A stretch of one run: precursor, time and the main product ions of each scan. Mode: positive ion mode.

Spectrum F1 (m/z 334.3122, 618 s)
TOP (over 50%): 334.310. HIGH (15 to 50%): 121.101. MID (4 to 15%): 82.949, 149.060, 149.130, 151.161, 161.971, 170.157, 177.169, 180.152, 193.130, 195.119, 196.168, 215.080, 218.112, 275.278, 277.070, 277.238, 292.295, 301.284, 317.124, 332.339.

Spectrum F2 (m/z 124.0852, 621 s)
TOP (over 50%): 124.086. HIGH (15 to 50%): 83.062. MID (4 to 15%): 115.942, 116.967.

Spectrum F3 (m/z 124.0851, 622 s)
TOP (over 50%): 124.086. MID (4 to 15%): 114.030.

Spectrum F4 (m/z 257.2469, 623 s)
TOP (over 50%): 257.248. MID (4 to 15%): 83.084, 89.062, 101.058, 201.181. LOW (up to 4%): 81.069, 97.099, 103.079, 137.137, 139.099, 145.123, 152.113, 163.157, 171.972, 197.079, 204.033, 212.140, 239.231.

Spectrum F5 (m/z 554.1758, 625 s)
TOP (over 50%): 223.063, 355.067, 371.102. HIGH (15 to 50%): 207.033, 224.060, 225.045, 281.050, 285.010, 297.083, 299.060, 372.098. MID (4 to 15%): 89.060, 208.031, 209.028, 227.021, 266.998, 283.035, 300.068, 331.222, 357.072, 373.098, 445.120.

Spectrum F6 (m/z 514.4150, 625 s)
TOP (over 50%): 145.122. HIGH (15 to 50%): 181.150. MID (4 to 15%): 100.085, 136.118, 239.234, 257.251. LOW (up to 4%): 127.110, 240.241.

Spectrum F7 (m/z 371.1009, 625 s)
TOP (over 50%): 285.007, 355.069. HIGH (15 to 50%): 267.001, 268.980, 281.051, 299.062, 356.072, 357.069. MID (4 to 15%): 91.056, 115.078, 167.060, 204.996, 225.058, 248.985, 250.967, 267.997, 279.976, 286.008, 287.002, 300.068, 331.217, 358.064.

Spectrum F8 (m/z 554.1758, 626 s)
TOP (over 50%): 223.064, 355.070, 371.102. HIGH (15 to 50%): 225.044, 285.009, 299.059, 372.097, 373.098. MID (4 to 15%): 207.032, 224.061, 226.045, 265.020, 266.995, 281.050, 283.034, 286.003, 297.081, 298.081, 300.061, 301.061, 356.069, 357.063.

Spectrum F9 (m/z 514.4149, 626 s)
TOP (over 50%): 145.121. HIGH (15 to 50%): 136.116, 181.151. MID (4 to 15%): 100.087, 146.126, 239.234, 257.245. LOW (up to 4%): 133.084, 169.060, 209.000, 217.170, 240.241, 260.997, 292.787, 323.132, 495.344, 495.386, 512.392.

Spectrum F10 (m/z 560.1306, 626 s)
TOP (over 50%): 560.131. HIGH (15 to 50%): 373.098. MID (4 to 15%): 133.058, 161.990, 208.032, 211.112, 211.136, 212.114, 223.062, 226.066, 226.105, 261.171, 268.995, 306.133, 347.165, 356.069, 356.229, 372.097, 374.107, 375.100, 377.067, 512.981.

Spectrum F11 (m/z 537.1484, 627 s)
TOP (over 50%): 371.102. HIGH (15 to 50%): 223.061, 225.042, 266.998, 285.010, 297.078, 299.063, 355.064, 356.070, 372.104, 373.100. MID (4 to 15%): 166.099, 177.118, 210.117, 224.062, 241.973, 281.053, 283.037, 301.057, 327.206, 357.067, 373.071.

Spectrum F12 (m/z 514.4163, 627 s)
TOP (over 50%): 136.115, 145.120. HIGH (15 to 50%): 100.085, 181.148. MID (4 to 15%): 149.039, 168.104, 186.053, 207.111, 220.109, 246.113, 249.968, 275.267, 277.113, 284.707, 321.119, 366.174, 383.282, 401.069, 404.696, 414.297, 461.270, 474.364.

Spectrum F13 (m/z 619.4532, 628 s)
TOP (over 50%): 117.089, 175.131, 204.150. HIGH (15 to 50%): 99.078, 166.127, 195.140, 233.172. MID (4 to 15%): 108.084, 115.070, 133.081, 137.110, 146.109, 269.902, 291.217, 292.220, 336.315, 349.263, 378.303, 406.790, 458.172, 486.260, 617.482.

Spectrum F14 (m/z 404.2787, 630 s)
TOP (over 50%): 404.282. HIGH (15 to 50%): 362.273, 376.287. MID (4 to 15%): 113.000, 130.043, 138.056, 147.970, 148.074, 162.145, 168.063, 179.063, 225.852, 248.808, 250.170, 334.270, 344.262, 347.264, 363.275, 377.286, 387.898. LOW (up to 4%): 195.115, 261.109.

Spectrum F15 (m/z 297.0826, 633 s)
TOP (over 50%): 266.997, 281.052, 283.032. HIGH (15 to 50%): 91.056, 137.920, 207.035, 209.016, 225.008, 225.042, 248.977, 265.014, 266.019, 267.179, 275.188, 275.261, 282.054, 284.024, 284.049, 285.032. MID (4 to 15%): 227.052, 249.977, 257.253.

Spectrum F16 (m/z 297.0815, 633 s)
TOP (over 50%): 225.039, 267.000, 281.046, 283.030, 284.029. HIGH (15 to 50%): 80.948, 126.961, 149.062, 162.906, 193.159, 209.011, 226.079, 227.020, 239.242, 248.982, 262.067, 265.014, 283.062, 285.023, 297.082. MID (4 to 15%): 200.877, 223.028.

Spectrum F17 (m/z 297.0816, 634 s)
TOP (over 50%): 248.991, 267.000, 281.048, 282.053, 283.034, 284.026. HIGH (15 to 50%): 143.072, 162.898, 192.995, 198.077, 207.037, 208.847, 225.045, 227.016, 239.236, 254.142, 257.243, 261.276, 265.013, 266.006, 273.994, 285.020.

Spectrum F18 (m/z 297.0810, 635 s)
TOP (over 50%): 80.943, 198.035, 208.855, 215.045, 257.255, 266.997, 281.053, 297.079. HIGH (15 to 50%): 83.083, 160.005, 190.845, 190.981, 196.083, 214.842, 235.889, 239.237, 241.238, 252.993, 257.319, 259.253, 275.264, 295.284.

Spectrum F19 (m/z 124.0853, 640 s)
TOP (over 50%): 124.085. MID (4 to 15%): 124.037, 124.052.

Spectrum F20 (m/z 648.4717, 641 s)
TOP (over 50%): 117.089, 175.131. HIGH (15 to 50%): 108.083, 166.124, 204.155, 233.172, 291.213. MID (4 to 15%): 115.076, 137.108, 141.089, 146.109, 152.072, 166.085, 195.101, 195.147, 250.157, 287.191, 309.235, 429.957, 457.319, 613.339, 646.057.

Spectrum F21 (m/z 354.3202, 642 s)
TOP (over 50%): 331.298, 354.319. HIGH (15 to 50%): 77.002, 98.993, 147.083, 171.150. MID (4 to 15%): 89.040, 100.076, 127.088, 131.091, 181.123, 198.863, 229.207, 268.247, 271.180, 291.956, 295.297, 296.280, 314.287, 331.671, 333.306, 349.309.

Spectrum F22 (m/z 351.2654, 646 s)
TOP (over 50%): 98.984, 290.950. HIGH (15 to 50%): 77.004, 211.108, 331.228, 331.305. MID (4 to 15%): 87.040, 131.083, 136.049, 147.084, 149.023, 163.036, 165.161, 169.915, 219.123, 232.904, 253.104, 277.150, 291.975, 308.958, 336.306, 349.305.

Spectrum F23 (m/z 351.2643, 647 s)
TOP (over 50%): 98.983, 290.944. HIGH (15 to 50%): 211.162. MID (4 to 15%): 98.914, 99.062, 144.079, 150.030, 163.041, 163.077, 206.101, 211.109, 223.876, 279.100, 291.950, 308.171, 308.956, 331.294, 332.314, 335.293, 349.254.

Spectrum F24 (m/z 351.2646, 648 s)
TOP (over 50%): 98.983, 290.948. HIGH (15 to 50%): 113.078, 211.108, 310.305, 331.295, 349.317. MID (4 to 15%): 75.027, 79.018, 93.035, 111.094, 163.029, 163.044, 167.055, 177.077, 200.885, 205.187, 236.991, 239.132, 291.183, 308.769, 313.276.

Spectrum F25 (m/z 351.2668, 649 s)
TOP (over 50%): 98.983, 290.955. HIGH (15 to 50%): 308.961, 310.311, 331.309. MID (4 to 15%): 100.076, 101.051, 113.079, 141.128, 149.041, 151.148, 181.161, 183.174, 239.138, 247.932, 268.304, 275.181, 301.281, 312.321, 313.278, 340.067, 349.307.

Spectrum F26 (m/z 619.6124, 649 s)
TOP (over 50%): 310.310. HIGH (15 to 50%): 311.310. MID (4 to 15%): 275.273. LOW (up to 4%): 97.101, 133.078, 135.116, 149.130, 167.142, 191.176, 212.198, 226.218, 293.278, 294.289, 312.313, 445.308, 540.021, 617.462.

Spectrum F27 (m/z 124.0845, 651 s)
TOP (over 50%): 124.085. HIGH (15 to 50%): 123.092. MID (4 to 15%): 123.079. LOW (up to 4%): 124.128.

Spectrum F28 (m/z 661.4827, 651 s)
TOP (over 50%): 661.485. LOW (up to 4%): 108.087, 133.083, 175.115, 179.079, 196.098, 215.141, 244.168, 330.717, 351.266, 387.240, 402.735, 433.222, 439.323, 489.338, 514.290, 658.450, 658.490, 658.567, 659.390, 659.447, 659.490.

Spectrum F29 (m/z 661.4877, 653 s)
TOP (over 50%): 661.482. MID (4 to 15%): 115.073, 117.093, 139.071, 145.098, 153.019, 161.113, 233.119, 269.103, 273.910, 291.229, 310.066, 319.194, 332.291, 445.308, 447.263, 487.202, 490.209, 495.263, 619.395, 658.439, 659.431.

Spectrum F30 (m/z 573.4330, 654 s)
TOP (over 50%): 573.433. LOW (up to 4%): 80.946, 101.076, 124.112, 145.090, 147.117, 174.037, 175.110, 181.123, 187.123, 199.085, 218.086, 275.137, 298.906, 376.255, 379.306, 404.654, 425.263, 450.275, 515.452, 529.263, 556.396.

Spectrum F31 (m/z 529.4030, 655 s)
TOP (over 50%): 529.407. MID (4 to 15%): 486.423. LOW (up to 4%): 125.029, 182.127, 185.090, 187.109, 197.147, 228.199, 278.814, 281.233, 294.212, 335.277, 393.348, 398.316, 410.383, 432.248, 446.221, 457.180, 459.444, 481.354, 487.452, 515.474.

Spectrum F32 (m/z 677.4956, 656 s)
TOP (over 50%): 117.090, 175.131. HIGH (15 to 50%): 123.112, 137.104, 166.124, 195.142, 233.171, 407.295. MID (4 to 15%): 87.040, 101.095, 115.077, 118.094, 204.150, 223.137, 231.159, 291.214, 298.236, 349.263, 425.299, 465.330, 638.478, 647.413.

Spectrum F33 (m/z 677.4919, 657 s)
TOP (over 50%): 117.089, 137.105, 175.132, 204.155, 233.172. HIGH (15 to 50%): 99.074, 108.085, 115.074, 118.090, 157.124, 166.125, 262.199. MID (4 to 15%): 127.076, 146.114, 164.072, 201.162, 224.164, 263.195, 309.229, 349.256, 417.299, 675.489.

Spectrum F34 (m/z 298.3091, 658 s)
TOP (over 50%): 298.311. MID (4 to 15%): 127.144, 141.160, 183.184, 184.894, 213.062, 250.864, 254.281, 255.855, 279.123, 279.229, 279.283, 282.176. LOW (up to 4%): 282.065, 283.216.

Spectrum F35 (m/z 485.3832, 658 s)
TOP (over 50%): 485.382. MID (4 to 15%): 109.100, 113.131, 135.115, 148.102, 150.953, 153.120, 175.149, 177.119, 184.076, 190.902, 192.059, 200.070, 221.130, 248.857, 265.114, 275.958, 296.248, 352.678, 418.309, 428.326, 483.392.

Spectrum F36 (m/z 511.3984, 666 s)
TOP (over 50%): 511.395. HIGH (15 to 50%): 282.278, 509.500. MID (4 to 15%): 85.097, 89.059, 102.066, 105.013, 125.056, 133.082, 142.909, 226.205, 254.246, 255.215, 255.252, 281.291, 283.265, 299.311, 326.985, 337.907, 381.277, 509.316, 509.557.

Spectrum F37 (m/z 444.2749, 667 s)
TOP (over 50%): 412.243, 444.271. HIGH (15 to 50%): 384.251. MID (4 to 15%): 89.060, 193.133, 205.068, 216.074, 217.076, 228.018, 239.076, 249.160, 313.309, 314.169, 325.883, 333.308, 384.305, 395.246, 404.721, 413.262, 415.267, 424.807, 434.248.

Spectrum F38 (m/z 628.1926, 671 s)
TOP (over 50%): 371.099. HIGH (15 to 50%): 223.061, 225.043, 285.007, 299.062, 355.071, 372.102, 373.101, 445.120. MID (4 to 15%): 167.052, 207.034, 224.061, 226.041, 267.001, 281.053, 286.012, 287.015, 297.079, 356.072, 357.063, 430.089, 446.119.

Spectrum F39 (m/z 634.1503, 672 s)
TOP (over 50%): 634.155. HIGH (15 to 50%): 374.099. MID (4 to 15%): 193.098, 223.068, 224.062, 225.040, 226.054, 228.036, 230.182, 269.002, 286.007, 301.057, 302.054, 355.050, 356.064, 357.063, 358.078, 372.093, 373.089, 375.089, 447.110, 631.460.

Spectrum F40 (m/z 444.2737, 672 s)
TOP (over 50%): 384.256, 412.249, 444.275. HIGH (15 to 50%): 201.093, 202.048, 203.053, 359.032, 361.022. MID (4 to 15%): 89.061, 167.055, 206.222, 208.035, 226.168, 255.126, 324.992, 343.007, 359.057, 394.244, 398.919, 412.305, 413.265, 431.075.

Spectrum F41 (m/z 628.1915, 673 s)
TOP (over 50%): 371.101. HIGH (15 to 50%): 223.062, 225.040, 297.080, 299.060, 355.068, 372.104, 373.097, 445.120. MID (4 to 15%): 207.030, 224.065, 267.999, 281.048, 285.012, 286.008, 356.069, 357.071, 360.028, 374.097, 429.087, 446.120, 447.116.

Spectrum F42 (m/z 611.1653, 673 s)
TOP (over 50%): 285.009, 355.070, 371.095. HIGH (15 to 50%): 223.064, 224.065, 225.043, 281.052, 299.060, 356.062, 372.102, 373.088, 446.127, 609.416. MID (4 to 15%): 167.052, 221.074, 287.006, 300.064, 357.076, 359.026, 360.025, 429.089, 609.364.

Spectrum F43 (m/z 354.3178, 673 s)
TOP (over 50%): 354.319. HIGH (15 to 50%): 75.019, 313.288, 331.299. MID (4 to 15%): 95.081, 110.103, 111.919, 117.072, 129.070, 131.060, 131.088, 137.130, 149.094, 215.995, 229.027, 286.010, 291.934, 314.292, 332.304, 334.314, 339.332, 352.297.

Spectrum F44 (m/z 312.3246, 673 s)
TOP (over 50%): 312.321. HIGH (15 to 50%): 130.157, 310.327. MID (4 to 15%): 85.095, 112.079, 115.072, 149.056, 151.947, 152.961, 156.075, 226.210, 230.131, 245.219, 247.062, 255.184, 266.236, 310.299.

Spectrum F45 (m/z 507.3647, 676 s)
TOP (over 50%): 507.367. MID (4 to 15%): 85.100, 89.060, 163.076, 168.039, 169.003, 175.123, 179.105, 239.234, 243.246, 254.265, 261.147, 273.187, 288.059, 311.291, 350.155, 382.211, 428.679, 434.253, 471.348, 473.312, 505.423.

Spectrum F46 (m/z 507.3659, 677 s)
TOP (over 50%): 507.366. MID (4 to 15%): 85.100, 184.875, 193.097, 195.099, 201.855, 206.039, 215.993, 222.119, 257.162, 263.200, 280.136, 281.284, 307.833, 311.293, 314.279, 314.783, 433.060, 440.249, 445.089, 447.294, 465.155.

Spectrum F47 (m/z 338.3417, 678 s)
TOP (over 50%): 338.344. MID (4 to 15%): 97.101, 123.085, 147.114, 151.147, 152.110, 161.138, 171.000, 197.124, 207.178, 221.112, 223.167, 227.128, 249.218, 252.234, 290.000, 300.810, 301.306, 315.107, 319.298, 336.323.

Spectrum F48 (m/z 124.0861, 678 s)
TOP (over 50%): 124.085. MID (4 to 15%): 101.053.

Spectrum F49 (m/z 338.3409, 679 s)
TOP (over 50%): 338.336. HIGH (15 to 50%): 336.327. MID (4 to 15%): 80.944, 96.920, 111.108, 164.070, 184.170, 226.221, 242.843, 315.215, 319.303. LOW (up to 4%): 189.103.

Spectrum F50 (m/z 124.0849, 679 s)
TOP (over 50%): 124.086. LOW (up to 4%): 107.059.

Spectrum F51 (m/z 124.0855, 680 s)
TOP (over 50%): 124.085. MID (4 to 15%): 83.058.

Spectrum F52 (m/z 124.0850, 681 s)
TOP (over 50%): 124.086. MID (4 to 15%): 123.088.

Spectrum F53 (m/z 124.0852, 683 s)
TOP (over 50%): 124.084. MID (4 to 15%): 109.942. LOW (up to 4%): 115.959.

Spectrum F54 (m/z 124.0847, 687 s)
TOP (over 50%): 124.086. MID (4 to 15%): 96.043.

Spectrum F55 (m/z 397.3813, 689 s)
TOP (over 50%): 397.381. HIGH (15 to 50%): 175.143. MID (4 to 15%): 80.949, 95.083, 132.983, 133.969, 135.120, 147.114, 164.909, 172.997, 229.193, 247.235, 257.228, 277.954, 288.277, 299.259, 301.299, 309.117, 315.298, 342.193, 381.907, 395.353.

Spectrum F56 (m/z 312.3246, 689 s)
TOP (over 50%): 312.328. MID (4 to 15%): 113.095, 135.109, 173.073, 175.106, 226.252, 310.301. LOW (up to 4%): 255.119.

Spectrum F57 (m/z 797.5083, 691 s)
TOP (over 50%): 181.121, 185.117, 383.240, 397.260. HIGH (15 to 50%): 139.109, 143.069, 164.918, 167.100, 182.121, 186.118, 195.135, 199.129, 200.138, 398.254, 419.251, 581.366, 599.433, 617.389, 779.497, 795.669. MID (4 to 15%): 205.129, 795.521.

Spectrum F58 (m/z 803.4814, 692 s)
TOP (over 50%): 801.476. MID (4 to 15%): 221.112, 405.225, 419.240, 603.353, 803.481. LOW (up to 4%): 207.096, 406.229, 420.243.

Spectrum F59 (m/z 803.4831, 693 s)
TOP (over 50%): 801.475. MID (4 to 15%): 207.098, 221.113, 405.224, 419.241, 803.482. LOW (up to 4%): 406.226, 420.241, 603.352.

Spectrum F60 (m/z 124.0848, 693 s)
TOP (over 50%): 124.084. MID (4 to 15%): 123.092, 124.058. LOW (up to 4%): 124.110.

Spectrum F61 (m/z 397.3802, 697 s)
TOP (over 50%): 338.342. HIGH (15 to 50%): 339.348. MID (4 to 15%): 83.085, 125.099, 125.128, 142.120, 149.133, 163.153, 247.254, 268.265, 321.321. LOW (up to 4%): 101.096, 114.092, 128.104, 143.124, 167.144, 181.170, 223.205, 241.097, 303.296, 338.281, 395.300.

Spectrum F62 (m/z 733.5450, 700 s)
TOP (over 50%): 733.541. MID (4 to 15%): 80.945, 117.092, 157.099, 175.176, 197.140, 214.824, 216.010, 217.137, 219.118, 223.072, 233.168, 262.845, 276.156, 283.270, 291.148, 393.292, 393.326, 428.794, 462.150, 498.157, 680.455.

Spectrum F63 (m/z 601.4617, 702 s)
TOP (over 50%): 601.463. LOW (up to 4%): 170.152, 183.095, 214.085, 233.137, 243.173, 243.208, 260.232, 266.177, 276.834, 283.053, 312.301, 317.139, 350.908, 360.320, 382.099, 401.283, 425.657, 474.859, 509.339, 543.879, 599.447.

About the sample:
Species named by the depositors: Sediment community
Acquired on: maXis
Method: maXis
Material: sediment extract
Dataset: Standards and Controls Relating to Belizean Sediment Metabolome Analysis
